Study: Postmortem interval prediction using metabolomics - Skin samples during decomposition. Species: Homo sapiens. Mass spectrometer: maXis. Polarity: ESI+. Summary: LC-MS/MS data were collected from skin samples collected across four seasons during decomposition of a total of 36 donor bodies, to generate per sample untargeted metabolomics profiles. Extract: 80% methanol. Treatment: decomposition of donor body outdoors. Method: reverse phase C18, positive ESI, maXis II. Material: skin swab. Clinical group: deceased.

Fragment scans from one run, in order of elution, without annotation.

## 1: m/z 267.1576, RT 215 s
strong (>30%): 267.154
medium (5-30%): 265.143 261.096 251.199 249.145 248.122 245.054 241.012 209.118 205.066 203.063 194.063 189.116 185.173 169.046 167.070 151.076 150.059 149.057 127.107 99.046 86.107

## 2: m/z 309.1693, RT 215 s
strong (>30%): 309.167
medium (5-30%): 307.160 293.203 293.170 291.197 290.186 245.072 245.044 207.153 190.130 189.164 176.135 175.115 169.128 159.114 151.077 137.087 133.065 126.130 107.037 94.071 93.071

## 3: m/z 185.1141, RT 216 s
strong (>30%): 185.113
medium (5-30%): 175.025 164.119 163.116 145.092 139.115 107.084 97.105

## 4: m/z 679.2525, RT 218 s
strong (>30%): 365.136 337.101
medium (5-30%): 367.144 366.133 365.185 338.093

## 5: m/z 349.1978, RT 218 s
strong (>30%): 349.197
medium (5-30%): 347.186 343.008 331.196 331.088 329.209 313.173 307.037 301.127 297.023 288.069 287.010 277.133 249.150 235.975 221.040 203.109 195.104 189.109 183.099 164.092 93.069

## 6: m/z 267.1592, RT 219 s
strong (>30%): 263.047 251.205 250.208 249.967 249.146 245.052 226.008 218.048 215.012 203.010 189.020 166.083 147.112 131.089 97.098
medium (5-30%): 237.154 222.145 191.114 189.149 175.087 169.079 123.047

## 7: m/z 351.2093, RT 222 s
strong (>30%): 351.213
medium (5-30%): 349.235 349.184 349.135 335.116 306.221 302.095 278.135 275.054 272.057 227.133 211.139 178.176 176.844 165.093 133.080 107.043 83.087
weak (<5%): 349.331 295.128 123.034 109.064

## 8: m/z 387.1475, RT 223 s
strong (>30%): 385.186 369.132 359.157 354.115 351.119 337.112 337.070 324.087 323.115 315.197 305.082 278.109 264.113 259.072 259.050 209.158 193.160 163.047 141.093 131.045 126.105 97.067

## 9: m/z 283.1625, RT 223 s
strong (>30%): 265.236 107.048
medium (5-30%): 281.071 277.041 265.144 253.072 247.246 247.208 227.057 223.212 215.024 212.176 189.135 181.159 174.051 167.144 153.096 147.039 137.120 133.065 129.090 85.084

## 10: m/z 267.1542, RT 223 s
strong (>30%): 267.155
medium (5-30%): 265.177 265.144 261.096 249.148 245.042 231.056 229.013 219.031 213.146 211.044 179.073 168.097 163.072 145.093 111.083 109.068 103.039 97.067
weak (<5%): 229.093 197.116 193.091

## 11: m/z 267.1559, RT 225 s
strong (>30%): 267.156 256.063 249.149
medium (5-30%): 265.146 251.194 249.175 245.089 233.042 225.077 224.053 207.099 205.163 191.072 190.060 189.141 175.143 173.091 139.104 136.075 130.980 107.077 105.034

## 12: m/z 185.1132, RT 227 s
strong (>30%): 185.115
medium (5-30%): 181.128 179.110 167.108 163.949 163.115 163.090 162.889 161.097 160.970 145.934 143.015 139.116 127.095 121.081 108.961 97.062 85.029 81.066

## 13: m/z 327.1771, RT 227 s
strong (>30%): 327.180 325.186
medium (5-30%): 325.124 311.154 310.207 309.202 295.178 291.189 291.117 289.173 285.270 249.250 247.160 227.148 215.043 211.135 209.122 173.136 169.125 149.090 137.100 133.092

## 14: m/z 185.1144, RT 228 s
strong (>30%): 185.116 181.122 163.115
medium (5-30%): 181.938 181.803 169.105 167.147 161.966 160.958 157.138 157.112 156.143 149.068 140.068 132.972 127.099 127.078 115.058 101.055 98.079

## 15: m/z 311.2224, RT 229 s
strong (>30%): 295.220 295.182 293.225 293.203 293.174 293.108 277.177 275.202 256.162 212.174 211.166 209.078 193.153 166.107 165.124 165.092 127.114 123.078 119.093 99.083 97.104 91.055

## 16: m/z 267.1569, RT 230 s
strong (>30%): 267.155
medium (5-30%): 251.159 251.138 245.042 244.054 243.104 217.030 197.120 197.017 193.187 181.021 174.107 141.057 99.050
weak (<5%): 261.079 250.146 215.140 175.106

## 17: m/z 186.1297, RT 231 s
strong (>30%): 169.121 163.115 145.095
medium (5-30%): 181.118 177.979 164.097 158.150 85.107

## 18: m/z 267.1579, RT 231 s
strong (>30%): 265.139 251.191 250.033 249.148 247.230 245.046 231.097 229.111 222.149 209.120 207.143 207.106 188.160 180.114 175.089 175.006 125.069 105.072
medium (5-30%): 263.069 193.093 160.997 149.062

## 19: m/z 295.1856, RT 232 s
strong (>30%): 293.167 209.118
medium (5-30%): 277.214 272.101 259.192 239.241 237.105 215.021 197.121 187.102 171.140 163.070 161.101 159.037 150.127 149.140 137.109 135.079 126.067 125.069 121.066 100.076

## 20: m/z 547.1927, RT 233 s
strong (>30%): 337.103
medium (5-30%): 338.106 233.077

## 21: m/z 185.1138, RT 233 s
strong (>30%): 181.120 166.129 163.118 145.106
medium (5-30%): 146.106 133.105

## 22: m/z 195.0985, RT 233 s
strong (>30%): 189.058 176.141 159.121 121.100 105.036
medium (5-30%): 177.134

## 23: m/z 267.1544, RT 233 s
strong (>30%): 267.155
medium (5-30%): 251.099 250.139 249.108 249.079 209.116 209.092 207.148 159.036 156.984 139.030 129.099 99.048 95.085
weak (<5%): 265.175 226.099 137.051

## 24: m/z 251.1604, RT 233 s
strong (>30%): 251.162
medium (5-30%): 234.176 234.147 233.141 232.164 228.026 222.070 202.143 191.072 187.029 180.069 176.059 117.095
weak (<5%): 235.133 197.055 171.172 123.037

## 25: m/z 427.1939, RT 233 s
strong (>30%): 427.192 425.242
medium (5-30%): 425.194 425.110 411.203 409.249 408.206 400.248 351.193 329.320 294.972 292.112 283.132 267.099 266.145 237.076 225.107 217.133 195.105 189.159 113.057 109.060

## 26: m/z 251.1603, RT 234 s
strong (>30%): 251.159
medium (5-30%): 238.118 229.030 226.998 226.056 218.070 217.080 216.016 215.026 211.143 211.054 191.029
weak (<5%): 173.121

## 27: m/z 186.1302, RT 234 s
strong (>30%): 186.134 181.032 163.107 163.078 161.987 148.049 145.114 101.066
medium (5-30%): 167.102 100.043

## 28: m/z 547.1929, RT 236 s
strong (>30%): 337.101
medium (5-30%): 338.104 233.082
weak (<5%): 234.081

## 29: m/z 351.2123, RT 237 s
strong (>30%): 351.211
medium (5-30%): 349.192 290.130 249.113 222.121 141.088 123.078 122.977 116.137
weak (<5%): 293.103 291.111 277.162 241.195 239.102 223.105 207.096 193.102 175.110 159.095 151.087 134.097 95.083

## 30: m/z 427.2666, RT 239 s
strong (>30%): 427.267
medium (5-30%): 425.251
weak (<5%): 425.202 393.247 343.186 299.141 269.126 263.090 241.138 238.105 229.083 209.121 183.034 175.108 163.078 158.078 143.066 141.075 125.061 123.039 97.065 85.060

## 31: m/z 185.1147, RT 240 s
strong (>30%): 185.112
medium (5-30%): 167.137 167.099 163.114 147.963 145.098 111.080 93.070
weak (<5%): 95.085

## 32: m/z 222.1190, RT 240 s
strong (>30%): 196.127 190.081 181.978 176.985 176.140 122.062 108.090 95.092

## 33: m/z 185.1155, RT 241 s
strong (>30%): 185.115
medium (5-30%): 167.140 161.970 161.095 145.105 141.131 85.016
weak (<5%): 123.005

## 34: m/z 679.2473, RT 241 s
strong (>30%): 365.136 337.107
medium (5-30%): 367.144 366.136 338.105
weak (<5%): 335.147 93.068

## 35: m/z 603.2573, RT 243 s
strong (>30%): 365.135
medium (5-30%): 366.137 366.088 261.109

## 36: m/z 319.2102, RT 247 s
strong (>30%): 301.197 215.128 129.054
medium (5-30%): 302.205 216.132 215.095 197.120 147.065 111.043 101.061
weak (<5%): 261.117

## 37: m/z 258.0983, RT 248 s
strong (>30%): 240.190 239.121 215.020 197.015 179.010 170.120 164.083 163.076 117.088 105.036
medium (5-30%): 247.095 241.198 240.121 240.077 237.085 217.018 214.977 164.060 124.117 111.080 101.056 99.034

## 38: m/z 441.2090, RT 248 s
strong (>30%): 441.204 439.228
medium (5-30%): 439.266 439.183 413.235 319.096 296.068 288.082 286.088 281.135 267.125 258.202 257.083 249.112 239.078 233.084 223.098 209.122 207.143 175.126 90.952 83.053

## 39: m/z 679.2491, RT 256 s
strong (>30%): 366.138 365.133 337.102
medium (5-30%): 367.149 338.110
weak (<5%): 471.189 368.127 183.106

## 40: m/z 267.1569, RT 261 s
strong (>30%): 265.137 263.850 251.158 217.073 206.995 205.073 185.110 163.116 151.077 111.115 111.083 109.095 99.045 97.055
medium (5-30%): 251.126 235.009 161.107 147.063

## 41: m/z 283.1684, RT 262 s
strong (>30%): 247.239 211.063 199.171 168.058 153.157 138.136 107.049
medium (5-30%): 275.148 267.260 265.244 262.051 256.083 247.214 223.178 189.141 189.114 187.104 182.125 155.104 149.115 112.974 85.104

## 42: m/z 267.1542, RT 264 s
strong (>30%): 267.155
medium (5-30%): 265.246 258.108 249.099 241.050 219.085 217.096 213.017 209.106 207.125 185.119 184.097 161.014 139.103 127.110 111.046 105.034
weak (<5%): 247.119 241.074

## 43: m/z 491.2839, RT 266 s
strong (>30%): 401.215 347.162 329.151 227.125 201.114 183.098 129.055
medium (5-30%): 491.278 489.265 471.257 471.199 455.246 453.237 402.223 291.161 283.153 220.109 219.125 181.119 129.027 101.064 97.098

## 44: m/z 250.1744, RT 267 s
strong (>30%): 250.171
medium (5-30%): 233.156 231.091 229.074 215.013 209.151 190.999 173.808 147.122 115.122 108.080 99.122

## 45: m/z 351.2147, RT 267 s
strong (>30%): 349.198 335.140 293.200 291.232 285.018 277.212 273.134 261.116 247.234 236.215 233.075 219.052 215.187 212.069 177.118 167.107 151.067 149.120 149.048
medium (5-30%): 325.170 315.157 311.223

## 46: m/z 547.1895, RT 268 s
strong (>30%): 338.107 337.098 233.076
medium (5-30%): 339.112 207.097
weak (<5%): 385.157 335.177 261.104 99.088

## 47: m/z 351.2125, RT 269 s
strong (>30%): 351.211
medium (5-30%): 349.192 349.133 332.155 265.072 160.978
weak (<5%): 339.223 334.299 311.096 269.160 267.049 259.148 249.167 234.148 226.147 223.104 207.138 189.117 189.056 187.147 111.085 95.084

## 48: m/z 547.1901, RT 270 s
strong (>30%): 337.100
medium (5-30%): 545.290 338.105 336.846 335.176 234.083 233.076 233.052 182.060
weak (<5%): 389.171 307.119

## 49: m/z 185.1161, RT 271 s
strong (>30%): 185.115
medium (5-30%): 177.966 177.004 168.115 167.144 165.124 159.950 125.027 115.933
weak (<5%): 96.888

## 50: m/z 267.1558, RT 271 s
strong (>30%): 267.152
medium (5-30%): 261.110 249.227 249.171 248.167 247.086 245.051 243.026 219.103 189.095 181.118 181.081 181.004 179.036 165.081 163.155 163.122 137.056

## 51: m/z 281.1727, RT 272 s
strong (>30%): 281.171
medium (5-30%): 279.216 279.165 279.109 278.095 264.238 263.170 263.126 251.203 247.231 227.100 219.119 213.189 209.084 206.151 197.010 189.121 183.141 165.093 147.117 143.107 138.058

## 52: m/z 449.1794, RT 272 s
strong (>30%): 447.249 447.218 447.183 433.265 433.217 430.222 391.231 333.214 291.197 285.066 277.113 265.130 259.141 249.118 245.134 234.075 233.034 224.984 220.133 181.124 175.070 163.051

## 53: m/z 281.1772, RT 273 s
strong (>30%): 279.219 264.158 263.215 263.162 235.173 235.118 229.079 223.106 220.987 205.146 205.026 195.182 189.117 181.146 179.139 177.094 175.117 153.121 147.118 133.065 117.067 97.108

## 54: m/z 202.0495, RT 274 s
strong (>30%): 202.053
medium (5-30%): 187.100 183.124 179.028 147.114
weak (<5%): 178.999

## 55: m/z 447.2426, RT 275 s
strong (>30%): 430.251 429.247 411.236 259.148 259.098 245.138 241.149 227.121 193.081 189.110 149.066
medium (5-30%): 445.267 445.222 445.183 395.245 311.777 228.118 228.094 203.131 193.031 149.089 131.083

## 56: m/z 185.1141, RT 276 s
strong (>30%): 185.114
medium (5-30%): 180.986 172.041 165.101 142.963 127.115 97.950 93.073

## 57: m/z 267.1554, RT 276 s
strong (>30%): 267.155
medium (5-30%): 265.247 262.049 251.203 251.145 250.209 250.075 249.194 249.154 249.097 248.126 247.232 247.084 219.102 213.153 211.071 169.096 163.074 149.129 131.079 123.059 101.059

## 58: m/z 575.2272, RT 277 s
strong (>30%): 365.132 337.104 261.103
medium (5-30%): 573.292 366.136 365.076 338.106 262.116
weak (<5%): 367.152 363.198 330.897 265.144 229.149 181.085

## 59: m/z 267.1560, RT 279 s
strong (>30%): 267.157
medium (5-30%): 265.230 253.006 251.203 250.152 249.179 249.157 247.239 242.960 233.042 223.211 221.015 207.101 205.137 194.159 184.076 181.095 177.130 151.141 135.110 127.074 111.104

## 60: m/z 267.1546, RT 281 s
strong (>30%): 267.154
medium (5-30%): 265.138 251.131 249.191 213.022 209.125 207.139 183.048 165.130 154.052 147.081 113.060 110.100 107.091 99.069
weak (<5%): 248.172 233.052 225.086

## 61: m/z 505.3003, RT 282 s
strong (>30%): 415.227 215.124
medium (5-30%): 503.283 433.244 416.218 361.183 343.159 305.198 295.165 294.169 293.161 287.188 261.112 249.112 233.120 233.091 233.065 216.138 201.114 181.095 111.043 101.058

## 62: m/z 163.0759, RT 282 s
strong (>30%): 163.078
medium (5-30%): 107.064 105.035 105.014 91.049

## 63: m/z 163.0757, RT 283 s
strong (>30%): 163.073
medium (5-30%): 106.034 105.032 93.062
